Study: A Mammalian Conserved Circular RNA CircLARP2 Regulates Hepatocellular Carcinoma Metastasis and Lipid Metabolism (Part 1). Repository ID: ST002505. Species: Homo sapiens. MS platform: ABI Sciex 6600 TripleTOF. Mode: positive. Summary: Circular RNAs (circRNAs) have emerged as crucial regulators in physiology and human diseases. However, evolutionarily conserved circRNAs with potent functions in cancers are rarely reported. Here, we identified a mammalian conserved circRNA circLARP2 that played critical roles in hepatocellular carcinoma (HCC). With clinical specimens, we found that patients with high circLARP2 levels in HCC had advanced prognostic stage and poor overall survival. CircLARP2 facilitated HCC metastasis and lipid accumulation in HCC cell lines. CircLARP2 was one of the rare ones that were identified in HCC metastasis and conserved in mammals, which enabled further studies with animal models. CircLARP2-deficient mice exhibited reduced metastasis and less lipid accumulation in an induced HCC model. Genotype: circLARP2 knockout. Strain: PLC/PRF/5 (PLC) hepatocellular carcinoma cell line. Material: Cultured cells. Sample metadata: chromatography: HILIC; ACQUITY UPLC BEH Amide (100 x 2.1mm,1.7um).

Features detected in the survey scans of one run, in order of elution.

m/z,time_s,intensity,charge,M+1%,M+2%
641.585,1083,6.6e6,1,46,27
901.837,1083,3.8e6,-,-,-
681.579,1083,3.1e6,-,-,-
940.867,1084,1.2e7,-,-,-
919.806,1084,2.8e6,1,75,-
613.554,1084,2.0e6,-,-,-
1012.922,1084,2.0e7,1,70,-
687.626,1084,1.9e7,1,54,16
953.791,1084,9.3e6,1,61,-
989.851,1084,8.8e6,1,84,20
1042.970,1084,8.2e6,1,77,35
979.806,1084,7.1e6,1,66,27
967.886,1084,5.6e6,-,-,-
897.825,1084,5.1e6,1,66,-
1028.956,1084,4.9e6,1,89,-
824.765,1084,2.0e6,-,-,-
969.900,1084,1.9e6,-,-,-
1016.955,1085,1.2e7,1,58,27
1002.940,1085,9.1e6,1,71,-
713.642,1085,2.4e6,-,-,-
941.869,1085,9.8e6,-,-,-
990.937,1085,6.8e6,-,-,-
976.918,1085,5.3e6,1,88,-
885.785,1086,1.2e7,1,61,-
662.613,1086,8.2e6,-,-,-
881.792,1086,6.1e6,1,75,-
927.775,1086,5.7e6,1,56,-
859.809,1086,5.2e6,-,-,-
923.840,1086,3.9e6,1,77,-
833.794,1087,1.0e7,-,-,-
966.885,1087,9.8e6,-,-,-
523.507,1087,4.4e6,-,-,-
629.584,1087,3.0e6,-,-,-
964.918,1087,2.2e6,-,-,-
830.763,1087,2.2e6,-,-,-
885.828,1087,2.2e6,-,-,-
824.805,1088,2.0e7,1,62,23
902.855,1088,1.7e7,1,71,-
855.775,1088,1.1e7,1,56,-
991.941,1088,3.9e6,-,-,-
807.778,1088,3.5e6,-,-,-
667.601,1088,3.4e6,-,-,-
550.526,1088,3.2e6,-,-,-
1401.311,1088,2.1e7,1,107,62
1010.908,1088,1.9e7,1,78,-
727.634,1088,1.3e7,1,47,-
1380.248,1088,7.8e6,1,115,52
663.452,1088,5.7e6,-,-,-
1358.268,1088,5.0e6,1,117,73
1073.996,1088,5.0e6,1,76,-
632.632,1088,4.8e6,-,-,-
563.501,1088,4.0e6,-,-,-
928.867,1088,3.8e6,1,75,-
381.350,1088,3.3e6,-,-,-
207.210,1088,3.1e6,-,-,-
235.241,1088,2.8e6,-,-,-
564.505,1088,2.6e6,-,-,-
1347.264,1088,2.4e6,1,105,-
835.799,1088,2.2e6,-,-,-
521.455,1088,2.1e6,-,-,-
630.589,1088,2.1e6,-,-,-
547.470,1088,1.8e6,-,-,-
341.304,1088,1.7e6,-,-,-
219.210,1089,7.1e6,-,-,-
970.857,1089,5.5e6,1,77,-
737.694,1089,4.9e6,1,47,-
829.760,1089,4.2e6,-,-,-
205.195,1089,4.2e6,-,-,-
285.257,1089,3.9e6,-,-,-
301.288,1089,2.9e6,-,-,-
580.572,1089,2.6e6,-,-,-
368.339,1089,2.5e6,-,-,-
1407.268,1089,2.2e6,-,-,-
391.283,1089,1.9e6,-,-,-
243.210,1089,2.4e7,1,23,-
215.179,1089,1.8e7,1,17,-
229.194,1089,1.2e7,-,-,-
201.163,1089,1.1e7,1,16,-
203.179,1089,9.9e6,-,-,-
217.195,1089,9.0e6,-,-,-
313.288,1089,7.7e6,1,27,-
261.257,1089,6.0e6,-,-,-
245.226,1089,6.0e6,-,-,-
679.637,1089,4.9e6,1,60,-
299.272,1089,4.3e6,-,-,-
327.304,1089,3.5e6,-,-,-
231.210,1089,2.4e6,-,-,-
914.852,1090,2.7e7,-,-,-
657.580,1090,2.4e7,1,50,-
257.226,1090,2.3e7,1,19,-
287.273,1090,1.9e7,1,21,-
259.241,1090,1.9e7,1,19,-
273.257,1090,1.3e7,1,22,-
247.241,1090,1.1e7,1,20,-
1036.924,1090,9.6e6,1,69,-
703.625,1090,7.6e6,-,-,-
671.574,1090,7.6e6,1,59,24
1427.326,1090,6.1e6,1,89,61
255.210,1090,5.1e6,-,-,-
1332.253,1090,5.1e6,1,105,65
221.226,1090,4.0e6,-,-,-
996.872,1090,3.8e6,1,81,-
268.299,1090,3.5e6,-,-,-
240.268,1090,3.1e6,-,-,-
1022.889,1090,3.0e6,-,-,-
717.593,1090,2.9e6,-,-,-
279.231,1090,2.8e6,-,-,-
698.594,1090,2.7e6,-,-,-
271.241,1090,2.1e6,-,-,-
874.784,1090,2.1e6,-,-,-
815.698,1090,1.8e6,-,-,-
1323.263,1090,2.0e7,1,92,44
670.648,1090,1.3e7,1,47,-
1354.232,1090,5.8e6,1,109,67
367.335,1090,5.2e6,-,-,-
992.897,1090,3.5e6,1,68,-
697.591,1090,3.0e6,-,-,-
731.669,1090,2.5e6,-,-,-
1035.911,1090,1.8e6,-,-,-
723.606,1091,2.4e6,-,-,-
998.909,1092,1.9e7,1,73,73
753.650,1092,1.7e7,1,57,16
647.596,1092,1.7e7,1,45,-
774.710,1092,1.4e7,1,52,-
894.845,1092,1.3e7,1,67,21
951.833,1092,1.3e7,1,72,18
673.612,1092,1.2e7,1,56,-
619.564,1092,1.1e7,1,37,-
977.849,1092,8.4e6,1,65,27
925.816,1092,7.1e6,1,75,30
589.518,1092,4.5e6,1,39,-
1062.940,1092,4.5e6,1,75,-
1329.222,1092,4.3e6,-,-,-
1306.238,1092,3.0e6,-,-,-
1328.219,1092,3.0e6,-,-,-
733.612,1092,2.1e6,-,-,-
842.764,1092,2.0e6,-,-,-
683.595,1092,2.0e6,-,-,-
716.631,1092,1.7e6,-,-,-
942.883,1092,1.2e7,1,76,-
645.615,1092,6.2e6,-,-,-
805.681,1092,6.1e6,-,-,-
621.581,1092,5.8e6,1,49,-
779.665,1092,5.7e6,1,68,-
806.685,1092,5.5e6,-,-,-
760.583,1092,5.0e6,-,-,-
535.507,1092,4.3e6,1,32,-
1026.936,1092,2.6e6,1,58,-
594.552,1092,2.6e6,-,-,-
852.794,1092,2.4e6,-,-,-
800.726,1093,2.2e7,1,67,24
643.601,1093,1.7e7,1,48,-
944.899,1093,1.7e7,1,55,-
921.822,1093,1.2e7,1,75,-
885.765,1093,1.2e7,1,56,23
383.366,1093,9.7e6,1,29,-
899.841,1093,9.5e6,1,64,33
912.785,1093,3.9e6,-,-,-
1743.614,1093,3.1e6,-,-,-
1024.924,1093,3.1e6,1,71,-
646.584,1093,2.2e6,-,-,-
509.492,1093,2.1e6,-,-,-
934.919,1094,7.1e6,1,78,-
1716.595,1094,4.5e6,1,93,94
1711.640,1094,4.4e6,1,138,108
1737.653,1094,3.0e6,1,112,82
948.931,1094,9.0e6,1,70,-
908.899,1094,4.4e6,1,47,-
553.509,1094,4.2e6,-,-,-
1685.626,1094,3.7e6,1,133,102
1690.579,1094,3.6e6,1,95,-
646.620,1094,2.2e6,-,-,-
970.911,1094,2.0e6,-,-,-
821.794,1095,2.2e7,1,59,16
621.558,1095,2.1e7,1,44,-
650.593,1095,1.1e7,1,22,-
831.697,1095,4.7e6,1,70,-
922.913,1095,4.1e6,1,68,41
695.575,1095,3.1e6,1,54,-
1742.617,1095,2.3e6,-,-,-
736.695,1095,2.0e6,-,-,-
826.741,1096,1.8e7,1,66,20
859.750,1096,3.1e6,1,64,-
900.789,1096,2.3e6,-,-,-
713.642,1096,1.4e7,1,45,-
595.543,1096,6.6e6,1,58,-
1057.991,1096,5.4e6,-,-,-
1056.986,1096,5.0e6,-,-,-
647.572,1096,4.2e6,-,-,-
710.679,1096,3.3e6,-,-,-
968.899,1096,3.2e6,-,-,-
1040.954,1097,1.2e7,1,64,-
1071.003,1097,6.9e6,1,79,27
1007.839,1097,6.8e6,1,90,35
1017.885,1097,6.5e6,1,66,-
969.892,1097,4.8e6,-,-,-
899.783,1097,1.8e6,-,-,-
925.857,1097,1.8e6,-,-,-
659.596,1098,2.3e7,1,47,-
1044.986,1098,1.2e7,1,69,36
